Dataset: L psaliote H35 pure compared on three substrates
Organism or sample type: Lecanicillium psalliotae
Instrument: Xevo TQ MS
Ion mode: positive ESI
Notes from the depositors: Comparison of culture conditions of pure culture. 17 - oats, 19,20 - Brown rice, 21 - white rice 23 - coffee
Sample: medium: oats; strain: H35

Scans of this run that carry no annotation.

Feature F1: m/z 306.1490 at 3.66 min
206.9229:100,288.1992:54,250.9551:46,136.0612:45,220.9799:42,247.9513:31,204.9414:28,291.1088:28,
290.2114:28,289.2036:27,152.0517:24,250.9662:23,306.1461:21,267.0892:21,238.9964:20,266.9958:20,
224.9367:18,163.0353:17,234.1791:16,269.1427:16,292.0682:15,265.0948:15

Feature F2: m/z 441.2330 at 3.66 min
216.1226:100,230.1403:79,202.1104:29,313.1990:23,333.1660:21,425.1517:18,351.1709:18,267.1180:18,
173.0811:17,352.0394:17,367.0828:17,84.0790:16,242.1382:15,170.1570:15,234.1693:15,353.0658:15,
383.0592:15,173.1083:15,274.1150:15,214.0313:15,298.1898:14,381.0292:14

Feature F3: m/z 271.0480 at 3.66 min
229.0665:100,242.0529:75,213.1099:49,242.0822:48,231.0656:45,220.0465:45,198.0269:41,243.0968:40,
228.0651:39,258.0526:39,232.9973:38,256.0628:38,213.0514:34,253.1254:33,253.1028:32,185.0244:31,
240.0785:31,233.9912:30,251.9721:30,240.0646:30,257.0572:30,209.0628:29

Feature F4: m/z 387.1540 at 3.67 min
369.0231:100,115.0744:87,227.0847:84,238.1139:84,344.0001:81,233.0119:81,350.0228:79,175.0736:67,
163.0486:64,373.1074:63,340.0453:63,341.0363:62,373.0261:57,151.0365:55,267.0838:54,358.1209:53,
155.0726:50,162.1172:50,300.0340:49,333.2288:49,368.2049:48,327.0037:47

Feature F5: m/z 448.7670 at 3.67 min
273.1347:100,256.1095:42,447.1253:30,177.0547:27,145.0288:22,239.0812:16,274.1371:15,178.0565:9,
257.1078:8,368.9881:7,282.0831:6,328.2276:6,225.0989:5,413.0689:5,298.0140:5,431.1227:4,
439.9819:4,240.0834:4,264.0393:4,430.2935:4,349.9671:4,283.0822:4

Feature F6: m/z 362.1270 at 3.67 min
322.0292:100,321.1107:63,324.0441:50,345.1120:49,291.1940:38,329.1135:34,244.0556:33,347.1788:33,
345.1542:30,285.9415:29,208.9887:27,343.1292:27,273.1823:27,348.0853:25,290.2061:24,344.1131:24,
362.1245:22,318.0950:22,298.0837:22,324.9991:21,272.0160:21,344.0745:21

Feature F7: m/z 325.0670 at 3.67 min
309.0913:100,293.0825:76,325.0654:72,309.0642:55,267.0687:54,243.0692:53,269.0904:53,239.0722:50,
242.0762:45,297.1006:43,299.1012:41,283.1039:40,285.1432:39,283.1269:39,307.1024:38,273.0775:37,
311.0501:37,109.0347:36,264.1292:35,265.0840:33,312.0674:33,257.0891:33

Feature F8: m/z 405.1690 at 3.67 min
326.0093:100,298.0171:87,405.1684:57,361.0402:37,274.1682:35,378.1515:34,342.0566:34,312.0026:33,
361.1855:30,366.9915:30,324.0168:28,298.1756:25,351.1725:25,388.2542:23,368.2336:23,279.0787:21,
363.1571:21,350.8644:20,361.9774:18,324.9936:18,368.9970:18,212.0690:18

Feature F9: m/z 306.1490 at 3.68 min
206.9237:100,250.9597:32,204.9441:30,136.0616:27,220.9914:27,222.9570:22,239.0012:21,288.1967:19,
247.9547:19,290.1612:17,224.9357:17,278.1236:17,249.9407:13,265.0510:13,289.2030:13,290.2081:12,
266.9975:12,279.1164:11,247.9406:11,290.0843:10,287.0894:10,293.0481:10

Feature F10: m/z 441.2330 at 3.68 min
327.0874:100,216.1221:24,328.0960:21,311.0925:18,309.0776:17,329.0967:13,133.0861:12,383.1131:12,
89.0623:11,424.1597:10,230.1383:10,371.2238:10,424.1424:10,213.0249:9,213.0139:9,407.1502:8,
425.1488:8,341.1057:7,367.0919:6,328.0801:6,173.0820:5,337.0738:5

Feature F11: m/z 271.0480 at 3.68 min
232.9966:100,215.0668:62,251.0139:54,200.0885:53,241.0532:50,157.1016:48,229.1036:38,189.0997:36,
178.0029:33,227.1166:28,234.0471:28,253.1995:28,255.1663:28,227.0702:27,91.0527:27,233.0084:26,
160.0894:26,253.0977:26,211.0780:25,199.0898:23,133.0689:23,235.0977:23

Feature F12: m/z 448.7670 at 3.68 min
273.1342:100,256.1096:86,177.0591:27,286.0006:26,274.1365:25,123.1198:23,323.0158:23,299.1071:23,
317.0669:22,367.0126:21,325.0094:20,312.1784:19,431.0766:19,431.1166:18,277.0133:17,409.0217:17,
382.7545:16,326.0044:16,229.0671:15,392.0668:13,239.0795:13,383.1453:13

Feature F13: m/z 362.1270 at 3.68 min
324.9985:100,281.0504:73,322.0289:67,337.1129:49,323.0556:40,323.0091:39,273.1906:39,152.0786:34,
346.1120:33,323.0324:32,291.2004:30,340.0404:28,151.0751:27,279.0667:27,321.0250:26,191.0143:25,
228.9959:25,323.0920:24,239.1415:24,321.1168:23,320.0310:23,175.1132:23

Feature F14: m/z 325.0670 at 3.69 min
306.2035:100,309.0787:77,299.0907:73,269.0992:58,283.0966:52,233.0601:51,249.0287:48,307.0951:46,
310.0828:46,267.0621:44,235.0434:42,312.0522:41,310.1107:37,293.0794:37,306.1106:36,298.1101:34,
269.1289:33,267.0452:31,292.1138:31,307.2100:30,308.0771:30,311.1090:28

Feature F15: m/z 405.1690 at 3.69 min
345.1136:100,207.0568:96,342.0466:87,262.1350:58,358.0552:54,259.0594:52,368.0576:50,323.0207:48,
389.2204:48,298.0200:47,390.1471:45,388.0692:43,386.1278:42,389.1447:42,326.0150:41,364.1111:39,
177.1013:38,177.0560:38,288.1476:36,150.9790:36,234.0076:35,226.9975:35

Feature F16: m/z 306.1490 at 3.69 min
290.1610:100,288.1940:75,136.0623:56,290.2119:32,265.0613:27,162.0797:23,291.1589:22,288.1558:22,
272.1966:20,278.1147:19,250.9592:17,206.9144:16,263.1017:15,224.9233:14,272.9767:13,280.2027:12,
291.2077:12,266.0968:11,206.9264:11,247.0598:11,251.0836:11,289.2012:10

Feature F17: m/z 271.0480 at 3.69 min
234.0060:100,233.0077:89,246.2210:65,252.0659:59,253.1011:52,232.9955:47,149.0596:41,82.0702:38,
111.1088:37,227.0892:36,159.0792:35,247.0996:35,255.1751:34,231.0467:33,217.0881:30,234.0632:30,
199.9954:29,211.0780:27,245.0915:26,254.1292:26,190.9372:26,245.1948:24

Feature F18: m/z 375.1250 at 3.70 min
255.1116:100,273.1211:76,283.1085:56,277.0261:51,287.1378:45,329.1450:44,333.1606:43,255.0999:41,
357.1474:36,347.1681:35,315.1316:32,253.0883:31,135.0721:30,274.1293:30,332.9812:29,136.0759:28,
299.0915:28,301.1183:28,343.1205:25,295.0331:24,311.0907:23,285.1137:22

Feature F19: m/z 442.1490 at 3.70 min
337.1054:100,383.1098:60,381.1647:59,325.0916:51,373.0173:44,327.0730:43,93.0695:40,401.1387:37,
379.0667:37,198.0335:36,260.1980:35,424.1655:34,123.0474:33,423.1932:32,371.1041:31,403.1349:31,
202.1072:30,353.1051:29,339.0595:28,147.0398:28,179.9904:27,298.1360:26

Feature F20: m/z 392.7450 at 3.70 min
102.0914:100,202.1178:47,350.1496:47,354.1343:44,378.2716:44,351.1791:34,351.0266:32,202.0983:32,
376.2195:30,348.1293:30,353.6685:29,360.2633:29,376.1043:27,374.0884:27,349.1762:25,374.2294:25,
333.1643:24,232.0458:24,256.1687:24,288.0889:24,345.2439:24,378.1064:24

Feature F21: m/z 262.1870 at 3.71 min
200.2017:100,201.2031:14,189.0592:9,223.0393:9,163.0753:8,223.0581:8,244.2296:8,247.0603:7,
191.0625:6,156.1741:5,142.1217:5,221.0780:5,243.1222:5,246.1484:5,248.0584:5,136.0616:5,
205.0478:5,222.0255:4,220.9905:4,224.0407:4,148.1565:4,79.0530:4

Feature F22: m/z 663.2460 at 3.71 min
177.0561:100,421.1095:53,145.0294:46,403.1003:20,178.0609:17,379.0997:14,433.1217:13,325.0700:13,
199.0317:8,313.0724:8,606.1663:8,364.9685:7,434.1286:7,285.0734:7,372.1147:7,304.0905:6,
293.0226:6,341.0775:6,205.1012:6,429.9984:6,477.1391:5,381.1344:5

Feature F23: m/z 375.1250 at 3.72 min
337.1595:100,319.1444:17,332.9910:16,347.1560:12,363.1093:10,359.1263:8,334.9762:7,309.0920:7,
339.1275:7,333.0587:7,335.1800:7,333.1754:7,338.1733:7,343.0042:6,357.1827:6,136.0738:5,
356.1186:5,334.1315:5,193.0637:5,295.9220:5,329.1301:5,303.0461:5

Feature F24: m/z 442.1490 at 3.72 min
427.1699:100,426.1733:29,349.1091:22,404.0644:20,257.0827:19,227.0572:17,254.0702:13,202.1053:13,
383.1848:13,428.1710:12,256.0827:12,271.0692:12,153.0688:12,403.0811:11,401.1458:11,342.2271:9,
284.1859:9,363.2047:9,409.1658:9,367.1177:8,401.1825:8,381.1698:8

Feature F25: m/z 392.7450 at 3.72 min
378.0973:100,352.0840:36,302.0448:24,337.1596:23,355.1721:19,334.0717:11,360.2632:7,378.2664:6,
231.0816:5,335.0570:5,353.0977:4,376.1531:4,295.1222:4,346.0755:3,123.1208:3,379.1019:3,
281.1317:3,347.1511:3

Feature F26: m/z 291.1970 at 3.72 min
254.0970:100,291.1943:40,213.0695:15,209.0494:15,251.0481:7,136.0634:5,231.0814:5,273.1852:4,
153.0221:4,210.0520:3,91.0557:3,274.2160:3

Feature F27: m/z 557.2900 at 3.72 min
351.1769:100,333.1646:35,557.2963:35,396.2468:21,283.1110:20,274.0485:19,541.3000:17,201.0514:16,
405.0723:16,355.1214:14,493.0540:12,229.1574:12,115.0454:11,147.0407:11,177.1128:11,137.0610:11,
496.1449:10,227.0686:10,253.0864:10,541.1625:10,505.2680:9,177.0559:9

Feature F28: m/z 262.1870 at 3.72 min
223.0545:100,165.9176:30,200.2035:29,120.0819:28,180.9975:22,142.1255:20,205.0419:20,179.0637:19,
244.0984:18,247.0879:17,150.9832:16,234.1676:16,107.0913:15,216.0122:14,246.1465:13,217.0648:13,
224.0156:12,92.0579:12

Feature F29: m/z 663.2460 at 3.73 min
177.0541:100,145.0303:30,421.1145:25,361.0869:24,329.0902:21,379.1026:16,648.2468:16,127.0387:12,
111.0438:12,436.1703:12,415.1418:12,442.0706:11,437.1616:11,360.0419:11,481.0634:10,146.0325:9,
455.0755:9,415.0929:9,178.0563:7,472.1045:7,624.1758:7,249.0833:7

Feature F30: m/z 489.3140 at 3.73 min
86.0967:100,489.3156:85,120.0837:56,331.0853:55,185.1603:48,217.1337:46,233.1641:42,410.1033:32,
301.0739:32,245.1315:31,304.1221:26,471.1726:25,70.0668:24,91.0482:23,221.0515:21,471.1963:21,
304.9793:19,472.1864:17,233.1733:17,342.2414:16,389.1884:16,211.1441:16

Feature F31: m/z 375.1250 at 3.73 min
357.1851:100,239.0867:91,301.1241:73,337.1573:65,257.0960:64,358.1875:20,375.1251:18,319.1309:13,
302.1287:11,302.1156:10,240.0899:9,295.1444:9,309.0804:8,319.1488:8,320.1527:7,331.1707:6,
338.1651:5,166.0503:5,335.0526:5,258.0945:5,257.1350:5,205.1019:4

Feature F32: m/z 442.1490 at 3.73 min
228.1234:100,427.1730:65,311.0906:22,327.0855:19,123.1191:17,425.1565:17,171.0649:17,342.7262:15,
256.0778:12,102.0888:11,426.1837:10,383.1136:10,282.0832:10,275.0865:9,405.1101:9,426.1593:9,
257.0768:9,328.0969:9,400.1484:8,202.1068:8,401.1134:8,343.7240:8

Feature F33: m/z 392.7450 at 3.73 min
378.0987:100,337.1586:9,355.1692:6,335.0599:6,352.0838:6,302.0406:5,351.1649:4,351.1870:4,
302.0525:4,353.0837:4,377.1652:4,391.2082:3,376.2500:3

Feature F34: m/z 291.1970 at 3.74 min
254.0974:100,291.1961:42,213.0715:16,273.1833:7,209.0513:6,231.0832:5,274.1829:4,251.0476:4

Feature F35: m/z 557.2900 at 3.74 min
351.1774:100,425.2151:61,557.2980:43,363.2117:30,333.1705:24,485.2388:23,120.0796:22,503.2639:19,
352.1669:17,474.1122:16,283.1055:16,86.0943:15,413.2063:15,301.1200:14,256.0989:14,149.0913:13,
268.1219:13,286.1608:12,432.1045:12,512.0956:11,341.1041:11,423.1636:11

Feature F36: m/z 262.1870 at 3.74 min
247.0587:100,223.0553:14,163.0332:13,225.0691:11,135.0833:11,219.0670:11,206.0373:9,163.0418:8,
223.0689:8,245.0788:8,180.9627:8,217.0461:7,218.0971:7,167.0597:6,179.0677:6,220.0724:6,
171.0427:5,123.0449:5,246.0535:5,216.0098:5

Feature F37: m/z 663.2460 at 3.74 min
177.0545:100,111.0435:65,145.0285:58,433.1182:41,295.0582:33,415.1044:30,422.1577:29,397.0887:24,
309.0753:22,174.1267:22,421.1169:21,184.9696:19,313.0762:19,473.1154:16,501.1401:16,327.0858:16,
178.0588:15,221.0358:15,508.1938:14,329.0834:13,483.1454:13,267.0672:13

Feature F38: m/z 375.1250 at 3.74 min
357.1864:100,239.0868:94,301.1206:59,257.0974:53,257.0844:19,358.1907:17,333.1650:15,240.0912:11,
302.1272:10,317.1111:9,337.1565:8,319.1346:7,331.1529:6,359.1897:6,357.1196:6,258.1016:6,
335.1151:6,303.1371:5,334.1623:5,217.0520:4,331.1726:4,315.1600:4

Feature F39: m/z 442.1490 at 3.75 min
228.1234:100,171.0650:17,123.1181:11,229.1279:11,401.1454:9,311.0895:8,327.0901:7,102.0932:7,
424.1447:6,349.1107:6,283.1235:5,84.0832:5,254.1344:5,427.1299:4,427.1674:4,191.0705:4,
99.0453:4,383.1390:4,184.1710:4,401.1657:4,409.1750:3,409.0999:3

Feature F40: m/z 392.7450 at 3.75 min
378.0977:100,351.1703:47,333.1644:28,267.1167:21,200.0703:17,352.0886:16,354.0446:16,204.0229:13,
177.0554:13,331.1369:11,312.9748:11,237.1124:11,366.1553:10,376.1197:9,337.0322:9,234.1775:9,
333.1283:9,221.0378:9,317.0979:9,211.0824:9,318.1053:9,352.1769:8

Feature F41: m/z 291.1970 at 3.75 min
291.1971:100,254.0961:41,273.1852:18,251.0501:13,274.1842:11,209.0436:9,136.0615:6,107.0471:5,
278.0770:4,253.0885:4,244.1051:4,267.0599:4,93.0405:4,255.1782:3,119.0890:3,213.0291:3,
265.0633:3,276.1853:3,147.0827:3,274.2173:3,105.0788:3,252.0512:3

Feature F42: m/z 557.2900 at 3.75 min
425.2084:100,557.2886:66,325.1164:64,363.2034:59,450.2217:50,325.0959:49,177.0556:49,517.0205:42,
312.1223:41,439.1722:40,495.2894:39,517.1098:39,195.0248:35,540.4295:35,389.9299:35,200.0841:31,
364.2375:31,424.2272:31,467.1226:31,201.0592:31,351.1757:30,456.0669:29

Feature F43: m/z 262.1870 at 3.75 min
247.0619:100,205.0452:23,223.0529:21,248.0652:19,246.0959:12,233.0606:11,163.0363:10,225.0707:9,
204.0956:9,167.0579:8,185.0550:8,220.0665:8,244.1658:8,156.1758:7,250.0627:7,175.9743:7,
205.0765:7,256.2102:7,160.9630:6,204.9533:6,179.0273:5,118.0656:5

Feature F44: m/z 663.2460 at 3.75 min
433.1089:100,313.0722:79,415.1016:68,111.0439:66,397.0875:36,337.0718:24,283.0594:22,367.0746:20,
434.1194:20,271.0611:20,295.0613:19,177.0535:17,153.0545:17,379.0772:17,452.1812:16,435.1431:14,
145.0262:12,630.2385:11,314.0769:10,271.0475:10,83.0490:9,380.0850:8

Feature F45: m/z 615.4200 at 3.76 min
216.1230:100,401.2645:36,159.0658:22,217.1254:15,200.1637:14,314.1954:8,402.2621:6,123.1172:5,
84.0816:4,301.1724:4,405.2185:4,174.1497:3,102.0917:3,170.1531:3

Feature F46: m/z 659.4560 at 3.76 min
433.1140:100,447.2588:93,415.1025:72,183.1493:64,313.0699:48,397.0941:38,211.1458:37,111.0440:33,
120.0801:25,358.2135:25,271.0623:22,337.0703:22,448.2658:20,237.1226:19,283.0612:16,295.0472:14,
367.0797:12,83.0489:11,295.0640:11,153.0544:11,70.0664:11,415.1978:8

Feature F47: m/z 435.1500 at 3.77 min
417.1527:100,233.0812:32,418.1578:18,205.0889:8,167.0716:8,259.1161:8,221.0799:6,235.0924:6,
263.0885:6,181.0515:4,398.1025:4,419.1564:4,218.0571:4,399.1450:3,242.0933:3,107.0471:3

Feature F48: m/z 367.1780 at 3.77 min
351.0846:100,352.0899:48,349.2035:33,351.1724:27,275.0700:25,351.2163:24,325.1502:21,327.0728:21,
323.0870:21,328.0846:21,247.0747:20,333.1754:20,175.0664:19,309.0678:19,337.1087:18,203.0677:18,
277.0520:17,348.2138:17,309.0860:17,336.0650:16,323.1082:16,291.1804:16

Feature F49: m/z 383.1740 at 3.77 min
290.2021:100,337.1957:96,341.0948:85,290.2198:60,355.1244:57,167.0681:56,367.0576:50,233.0826:48,
170.9910:47,291.2068:44,347.2166:44,301.8643:43,215.0444:39,181.0500:37,323.1864:36,369.0572:35,
346.0994:35,102.0934:34,345.1042:34,301.0490:34,164.0694:33,343.0379:33

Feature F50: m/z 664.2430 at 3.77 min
433.1126:100,313.0712:93,415.1035:78,111.0443:49,397.0896:41,434.1151:35,337.0722:31,630.2366:30,
452.1709:27,271.0586:26,314.0731:22,398.0928:20,295.0604:20,416.1011:20,283.0619:18,367.0814:18,
153.0570:15,435.1216:14,368.0851:14,272.0608:13,379.0837:12,631.2445:12

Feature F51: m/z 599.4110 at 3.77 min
582.4540:100,468.3792:91,351.1707:87,583.1766:68,585.3101:45,311.0763:45,369.1377:41,355.2075:41,
301.0535:40,203.0924:38,570.1580:38,360.1341:36,351.1911:36,584.4521:34,564.4452:34,216.1270:33,
586.3719:33,89.0608:32,582.2253:32,582.1992:32,257.0363:32,161.0541:30

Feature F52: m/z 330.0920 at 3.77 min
226.0830:100,315.0862:44,268.1022:33,297.0712:25,200.0725:21,293.1260:21,214.0866:19,269.9865:19,
313.0718:17,162.0596:17,311.0949:16,123.0435:15,146.0612:15,240.1009:14,227.0910:14,293.0864:13,
211.0740:13,291.0341:12,238.0867:12,228.0615:12,254.0806:11,166.0844:11

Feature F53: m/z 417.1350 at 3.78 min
233.0803:100,167.0713:83,181.0500:46,205.0880:36,378.0640:23,218.0559:21,195.0617:19,387.1465:18,
235.0976:18,368.1234:16,399.0777:13,173.0573:12,367.1179:12,355.1154:12,207.0999:12,117.0766:11,
201.0587:11,263.0888:11,339.1203:11,173.0714:11,399.1480:10,217.0869:10

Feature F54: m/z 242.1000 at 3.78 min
196.0427:100,168.0524:30,201.0670:30,131.0444:18,224.0602:11,197.0434:10,147.0787:10,198.0367:10,
205.0063:10,185.0674:9,161.0099:8,202.0394:8,213.0990:8,168.2031:7,224.0467:7,204.0167:7,
203.9986:7,143.0245:6,145.0391:6,202.0637:6,200.0908:6,199.0362:6

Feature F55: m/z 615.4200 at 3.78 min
216.1241:100,217.1270:23,159.0661:14,313.1860:12,200.1661:10,564.1926:10,379.1132:8,242.1407:8,
493.1352:7,261.9844:7,402.1026:7,598.4666:7,434.1764:6,351.1743:6,479.1258:6,441.0987:6,
99.0476:6,353.1798:6,277.1495:5,373.2157:5,317.2485:5,402.1353:5

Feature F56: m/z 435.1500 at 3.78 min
417.1599:100,233.0809:47,417.1385:44,418.1609:37,284.0623:26,419.1699:23,416.1089:21,393.2246:21,
233.0682:21,145.0272:20,346.0991:20,191.0634:19,398.1009:19,397.1276:18,417.1886:17,167.0724:16,
270.1973:16,368.0695:16,344.1233:14,379.1371:14,393.0031:14,393.3019:13

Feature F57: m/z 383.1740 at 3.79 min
290.2141:100,291.2122:60,290.2022:56,259.0793:24,308.2240:24,364.2459:19,262.2172:19,257.1003:19,
366.2079:18,167.0703:16,365.2415:15,323.1320:14,337.1963:12,353.0894:11,147.0490:9,254.8705:9,
207.0614:9,327.1047:9,351.1236:9,365.1652:8,179.0693:8,357.1371:8

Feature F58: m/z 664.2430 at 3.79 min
433.1121:100,313.0712:69,415.1034:62,397.0937:43,271.0611:42,434.1171:33,337.0699:30,367.0815:28,
416.1087:26,111.0452:26,361.0899:26,283.0608:25,295.0586:20,314.0754:18,398.0987:16,630.2281:16,
83.0505:14,379.0800:11,435.1350:10,452.1732:9,361.0710:8,272.0577:7

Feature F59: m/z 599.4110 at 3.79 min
263.1451:100,582.4491:66,405.2433:51,311.9845:37,556.2839:36,177.0591:36,582.2357:36,438.2436:34,
399.1441:34,393.2447:33,239.1365:33,344.1215:32,567.4682:31,580.4693:31,497.1788:31,338.0288:29,
247.0629:25,559.2230:25,263.1308:24,318.0890:24,263.1001:23,495.1920:23

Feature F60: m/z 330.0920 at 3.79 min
226.0833:100,315.0860:70,289.0554:45,293.0821:43,268.0950:41,293.1329:39,289.0331:37,256.0954:31,
238.0821:30,293.1095:24,301.0674:23,134.0624:23,269.0989:22,174.0561:20,211.0385:20,291.0610:20,
287.0853:19,299.1019:19,266.1155:19,270.0175:18,315.0504:18,287.1095:18

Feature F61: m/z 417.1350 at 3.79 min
337.1935:100,289.0361:86,167.0707:74,291.0357:30,387.1436:30,160.9907:24,233.0818:19,181.0490:19,
403.1718:19,173.0588:19,271.0267:18,168.0695:14,319.1846:14,399.1393:13,388.1472:12,162.9912:11,
291.0482:10,290.0362:10,338.2005:9,221.0919:9,355.2059:7,379.1428:7

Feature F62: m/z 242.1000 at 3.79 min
201.0677:100,196.0412:48,230.1069:30,201.0100:26,161.0852:22,205.0362:19,204.0168:17,223.0552:16,
174.0801:15,186.0526:14,121.0682:13,173.2088:13,204.9843:12,149.0996:12,152.0895:11,211.0847:11,
214.0415:11,130.0712:10,145.1044:10,196.0585:10,205.0075:10,182.0782:10

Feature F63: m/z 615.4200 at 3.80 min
216.1228:100,311.0824:93,597.2513:84,307.0800:72,353.1620:72,240.0988:71,159.0621:69,259.0730:64,
588.6512:62,313.1817:57,599.2304:55,447.1938:51,73.0312:50,260.0767:48,387.1548:48,249.1097:46,
442.1135:44,474.1548:39,570.2133:38,233.0820:37,393.1995:37,583.1767:37
